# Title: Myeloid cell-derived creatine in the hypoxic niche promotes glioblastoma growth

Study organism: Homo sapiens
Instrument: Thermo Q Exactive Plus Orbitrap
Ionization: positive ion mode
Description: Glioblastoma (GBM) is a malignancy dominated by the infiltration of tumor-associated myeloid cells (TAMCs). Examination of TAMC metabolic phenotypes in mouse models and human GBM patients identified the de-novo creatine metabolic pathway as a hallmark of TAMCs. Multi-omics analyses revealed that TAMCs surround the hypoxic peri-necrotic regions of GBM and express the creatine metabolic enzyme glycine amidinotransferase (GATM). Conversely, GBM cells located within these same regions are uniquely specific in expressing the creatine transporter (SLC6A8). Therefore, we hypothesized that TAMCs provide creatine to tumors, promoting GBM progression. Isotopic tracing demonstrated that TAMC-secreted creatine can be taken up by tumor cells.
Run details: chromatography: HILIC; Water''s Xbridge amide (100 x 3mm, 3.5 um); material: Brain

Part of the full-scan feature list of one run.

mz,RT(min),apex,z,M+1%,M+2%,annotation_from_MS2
273.1209,8.13,4.9e6,1,13,-,
167.0813,8.13,4.8e6,-,-,-,
185.1284,8.13,4.7e6,-,-,-,
235.1650,8.13,4.3e6,-,-,-,
182.0578,8.13,3.9e6,1,16,-,
211.1076,8.13,3.9e6,-,-,-,
118.1225,8.16,2.7e7,1,4,-,
144.1018,8.16,2.6e7,1,7,-,
247.1763,8.20,1.5e8,1,11,-,
130.0975,8.20,9.4e7,1,6,-,
273.1920,8.20,3.1e7,-,-,-,
112.0869,8.20,4.9e6,-,-,-,
139.0865,8.23,4.5e7,1,7,-,
171.1127,8.23,1.1e7,-,-,-,
262.1647,8.23,9.3e6,1,14,-,
202.1549,8.23,2.6e6,-,-,-,
169.0971,8.26,1.0e8,1,9,-,
136.0756,8.26,1.9e7,1,9,-,
213.1232,8.26,1.4e7,1,11,-,
176.1392,8.26,1.1e7,-,-,-,
286.1759,8.26,5.0e6,-,-,-,
258.1083,8.26,4.0e6,-,-,-,
182.0811,8.29,4.6e8,1,9,1,C9H12NO3+
165.0545,8.29,2.7e7,1,9,-,
221.1858,8.29,2.1e7,1,10,-,
223.1076,8.29,5.7e6,1,14,-,
123.0439,8.29,4.9e6,-,-,-,
243.1832,8.33,2.0e7,1,9,33,
126.0218,8.33,4.3e6,-,-,-,
118.0807,8.33,2.7e6,-,-,-,
182.0893,8.36,2.7e6,-,-,-,
207.2066,8.39,4.5e8,1,10,-,
72.0808,8.39,4.7e7,-,-,-,
388.2799,8.39,3.0e6,-,-,-,
104.1069,8.42,1.4e9,1,6,-,
134.0811,8.42,1.4e7,1,6,-,
105.1040,8.42,4.9e6,-,-,-,
332.2209,8.45,2.9e7,-,-,-,
104.1098,8.45,5.4e6,-,-,-,
307.2224,8.45,3.0e6,-,-,-,
118.0862,8.49,1.0e9,1,0,1,C5H12NO2+
143.0484,8.49,2.3e7,-,-,-,
307.0954,8.49,1.5e7,1,13,-,
557.1240,8.49,3.3e6,-,-,-,
332.2539,8.49,2.7e6,-,-,-,
72.0808,8.52,8.4e7,1,4,-,
119.0895,8.52,5.3e7,1,3,-,
159.1127,8.52,1.8e7,1,9,-,
118.0906,8.52,6.6e6,-,-,-,
118.0828,8.52,6.2e6,-,-,-,
254.0691,8.52,3.3e6,-,-,-,
126.0167,8.52,3.2e6,-,-,-,
118.0919,8.52,2.9e6,-,-,-,
243.1007,8.55,7.4e7,1,7,5,
105.1103,8.55,2.4e7,-,-,-,
493.1299,8.55,1.4e7,1,13,13,
118.0819,8.55,6.4e6,-,-,-,
618.1438,8.55,3.7e6,-,-,-,
204.1229,8.61,1.7e8,1,9,1,C9H18NO4+
90.0913,8.61,5.8e6,-,-,-,
126.0180,8.61,3.3e6,-,-,-,
167.0484,8.65,5.0e7,1,4,4,C4H11N2O3S+
70.0652,8.65,1.1e7,-,-,-,
126.0246,8.65,1.1e7,1,6,33,
126.0277,8.65,3.8e6,-,-,-,
146.0810,8.68,2.0e7,1,8,-,C6H12NO3+
393.0772,8.68,5.6e6,-,-,-,
257.1164,8.68,2.7e6,1,22,-,
126.0219,8.71,6.7e8,1,0,4,
251.0364,8.71,9.4e7,1,4,8,
143.0484,8.71,4.6e7,1,2,5,
376.0507,8.71,2.1e7,1,8,13,
127.0251,8.71,1.4e7,-,-,-,
501.0655,8.71,9.5e6,1,13,19,
626.0793,8.71,6.8e6,1,18,19,
518.0921,8.71,6.7e6,1,15,16,
128.0704,8.71,6.0e6,-,-,-,
127.0212,8.71,5.5e6,-,-,-,
117.0676,8.71,2.9e6,-,-,-,
539.0215,8.71,2.7e6,-,-,-,
108.0113,8.71,2.6e6,-,-,-,
163.9777,8.74,1.4e7,-,-,-,
616.1278,8.74,4.1e6,1,19,-,
116.0651,8.74,2.6e6,-,-,-,
241.0851,8.78,5.0e7,1,7,4,C7H17N2O5S+
491.1142,8.78,9.4e6,1,13,12,
194.1023,8.81,4.2e7,1,7,1,
176.0916,8.81,6.9e6,-,-,-,
148.0037,8.81,6.6e6,-,-,-,
116.0706,8.84,1.3e9,1,0,-,C5H10NO2+
117.0738,8.84,7.2e7,1,7,-,
248.1491,8.84,5.5e7,1,11,1,CAR 4:0;O; C11H21NO5 [M+H]+
70.0652,8.84,4.6e7,1,4,-,
157.0971,8.84,1.1e7,1,13,-,
209.1283,8.84,3.5e6,1,21,-,
231.1337,8.84,3.2e6,-,-,-,
130.0862,8.84,2.6e6,-,-,-,
104.1070,8.87,1.6e8,-,-,-,
166.0862,8.87,3.6e7,-,-,-,C9H11NO2 [M+H]+
116.0748,8.87,1.1e7,1,14,46,
